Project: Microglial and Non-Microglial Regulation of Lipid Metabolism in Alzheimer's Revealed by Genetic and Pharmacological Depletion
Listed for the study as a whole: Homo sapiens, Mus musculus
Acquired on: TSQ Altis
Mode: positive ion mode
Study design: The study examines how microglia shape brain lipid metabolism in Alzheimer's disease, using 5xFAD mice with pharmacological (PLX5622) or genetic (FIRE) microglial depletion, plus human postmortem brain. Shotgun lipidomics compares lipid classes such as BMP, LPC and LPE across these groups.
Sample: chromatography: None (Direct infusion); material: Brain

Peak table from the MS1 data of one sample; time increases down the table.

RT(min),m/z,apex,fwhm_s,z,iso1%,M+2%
5.39,666.3,5.4e5,6,-,-,-
5.39,666.9,4.8e5,9,-,-,-
5.40,635.4,3.4e5,11,-,-,-
5.42,608.3,5.4e5,10,-,-,-
5.42,903.4,4.7e5,5,-,-,-
5.43,924.7,3.5e5,6,-,-,-
5.44,884.4,4.4e5,11,-,-,-
5.46,622.3,6.1e5,5,1,63,-
5.47,704.4,3.4e5,29,-,-,-
5.48,924.3,4.3e5,10,-,-,-
5.50,642.6,5.0e5,279,-,-,-
5.50,859.5,4.6e5,9,-,-,-
5.50,640.4,4.6e5,7,-,-,-
5.50,641.4,4.2e5,28,-,-,-
5.51,913.6,3.6e5,80,-,-,-
5.51,868.5,3.3e5,22,-,-,-
5.52,823.4,1.0e6,3,-,-,-
5.52,684.8,3.4e5,6,-,-,-
5.54,901.6,3.8e5,60,-,-,-
5.55,686.8,7.0e5,4,1,42,-
5.56,757.5,1.0e6,4,-,-,-
5.56,938.5,4.0e5,36,-,-,-
5.58,998.5,5.2e5,11,-,-,-
5.59,960.4,4.3e5,9,-,-,-
5.63,618.7,4.4e5,12,-,-,-
5.64,836.5,7.4e5,13,1,57,-
5.64,822.1,3.7e5,6,-,-,-
5.67,672.8,3.9e5,4,-,-,-
5.67,990.7,3.8e5,11,1,82,-
5.67,641.1,3.6e5,14,-,-,-
5.68,919.5,3.4e5,10,-,-,-
5.70,727.4,5.7e5,5,-,-,-
5.70,891.8,3.8e5,13,-,-,-
5.72,711.3,1.0e6,5,-,-,-
5.74,731.5,4.6e5,12,-,-,-
5.74,904.3,3.6e5,18,-,-,-
5.75,778.5,1.4e6,3,-,-,-
5.75,779.5,1.3e6,6,-,-,-
5.75,640.7,3.9e5,16,-,-,-
5.75,639.3,3.8e5,22,-,-,-
5.76,922.3,3.8e5,10,1,73,-
5.78,978.6,5.6e5,5,-,-,-
5.78,631.2,4.2e5,17,-,-,-
5.79,752.5,5.7e5,47,-,-,-
5.80,746.2,4.2e5,8,-,-,-
5.82,601.3,3.8e5,17,-,-,-
5.82,772.3,3.7e5,7,-,-,-
5.83,631.5,8.8e5,10,-,-,-
5.83,632.4,7.7e5,3,1,35,-
5.85,835.5,1.1e6,3,-,-,-
5.85,737.2,8.1e5,6,-,-,-
5.86,879.4,4.7e5,9,-,-,-
5.87,746.6,4.5e5,40,-,-,-
5.89,730.4,1.0e6,6,-,-,-
5.89,988.5,4.4e5,18,-,-,-
5.89,683.7,3.7e5,5,-,-,-
5.89,729.6,3.7e5,22,-,-,-
5.91,826.6,8.5e5,3,-,-,-
5.93,835.3,4.0e5,9,1,65,-
5.94,905.2,4.3e5,5,-,-,-
5.95,906.6,5.3e5,5,-,-,-
5.97,691.5,4.4e5,6,-,-,-
5.97,651.6,3.5e5,7,-,-,-
5.97,949.6,3.4e5,39,-,-,-
5.98,898.4,3.6e5,41,-,-,-
5.99,860.3,3.5e5,9,-,-,-
6.01,977.6,4.7e5,6,1,71,-
6.01,874.5,3.9e5,34,-,-,-
6.01,727.4,3.3e5,21,-,-,-
6.02,636.4,4.0e5,7,-,-,-
6.03,617.4,7.6e5,3,-,-,-
6.03,987.7,4.4e5,6,-,-,-
6.03,916.5,3.3e5,71,-,-,-
6.05,808.5,1.9e6,3,-,-,-
6.06,889.5,6.3e5,5,-,-,-
6.06,748.8,3.3e5,2,-,-,-
6.07,661.6,5.7e5,4,-,-,-
6.09,674.4,4.5e5,18,-,-,-
6.10,688.3,4.7e5,10,1,54,-
6.10,975.2,4.4e5,12,1,47,-
6.14,608.5,4.9e5,11,-,-,-
6.14,609.3,3.8e5,34,-,-,-
6.14,940.8,3.8e5,3,-,-,-
6.17,959.5,5.0e5,4,-,-,-
6.17,958.7,4.2e5,10,1,77,-
6.17,748.3,3.7e5,55,-,-,-
6.19,751.6,6.4e5,7,-,-,-
6.21,635.4,4.1e5,8,-,-,-
6.22,649.5,4.6e5,6,-,-,-
6.22,824.6,4.0e5,6,-,-,-
6.22,650.5,3.7e5,26,-,-,-
6.22,894.8,3.5e5,5,-,-,-
6.23,625.3,3.8e5,8,-,-,-
6.23,623.8,3.8e5,2,-,-,-
6.29,804.5,1.3e6,9,-,-,-
6.29,731.4,4.3e5,23,-,-,-
6.30,663.3,8.8e5,4,1,44,-
6.30,668.9,4.3e5,8,-,-,-
6.31,603.4,3.9e5,47,-,-,-
6.33,607.3,1.2e6,3,1,32,-
6.34,641.5,4.5e5,30,-,-,-
6.34,705.6,4.0e5,13,-,-,-
6.35,984.3,6.1e5,4,-,-,-
6.38,611.1,3.8e5,10,-,-,-
6.41,630.4,7.6e5,6,-,-,-
6.42,631.4,1.1e6,4,-,-,-
6.42,963.5,4.9e5,3,-,-,-
6.42,829.6,3.8e5,38,-,-,-
6.43,894.7,4.3e5,7,-,-,-
6.43,732.1,3.7e5,21,-,-,-
6.45,687.7,6.6e5,4,-,-,-
6.45,686.8,5.5e5,5,-,-,-
6.46,610.6,4.9e5,3,-,-,-
6.46,611.4,4.7e5,5,-,-,-
6.46,868.4,3.5e5,30,-,-,-
6.46,913.8,3.3e5,11,-,-,-
6.50,916.3,5.4e5,3,-,-,-
6.50,751.5,5.3e5,19,-,-,-
6.50,624.5,3.5e5,34,-,-,-
6.50,699.9,3.4e5,7,-,-,-
6.51,662.7,4.4e5,8,-,-,-
6.51,686.5,3.3e5,7,-,-,-
6.54,910.4,6.3e5,5,-,-,-
6.54,912.3,3.6e5,7,-,-,-
6.55,696.5,1.4e6,6,-,-,-
6.55,891.5,7.4e5,6,-,-,-
6.55,833.3,3.7e5,10,-,-,-
6.58,858.4,7.6e5,5,-,-,-
6.58,857.6,7.2e5,4,-,-,-
6.59,632.4,9.0e5,3,-,-,-
6.59,948.7,6.6e5,7,1,47,-
6.61,710.3,7.6e5,8,-,-,-
6.61,942.2,4.9e5,3,-,-,-
6.61,870.4,3.4e5,73,-,-,-
6.62,691.9,3.5e5,8,-,-,-
6.63,665.4,4.0e5,8,-,-,-
6.63,708.1,3.6e5,6,-,-,-
6.63,639.4,3.3e5,20,-,-,-
6.65,777.7,7.4e5,6,1,40,-
6.65,938.7,3.9e5,7,-,-,-
6.65,666.5,3.4e5,34,-,-,-
6.65,936.4,3.3e5,34,-,-,-
6.66,684.6,4.3e5,54,-,-,-
6.66,809.6,4.1e5,9,-,-,-
6.69,872.5,7.5e5,3,-,-,-
6.70,906.6,3.7e5,28,-,-,-
6.71,830.3,4.0e5,6,-,-,-
6.73,713.3,7.7e5,3,-,-,-
6.73,921.4,3.5e5,49,-,-,-
6.74,636.0,3.3e5,5,-,-,-
6.78,971.9,3.3e5,4,-,-,-
6.81,687.1,4.5e5,6,1,61,-
6.82,731.9,3.4e5,13,-,-,-
6.83,673.3,4.5e5,4,-,-,-
6.83,674.1,3.6e5,13,-,-,-
6.90,873.6,5.9e5,6,-,-,-
6.90,631.0,3.5e5,6,-,-,-
6.93,748.5,3.9e5,9,-,-,-
6.93,605.4,3.6e5,5,-,-,-
6.98,881.5,6.1e5,3,-,-,-
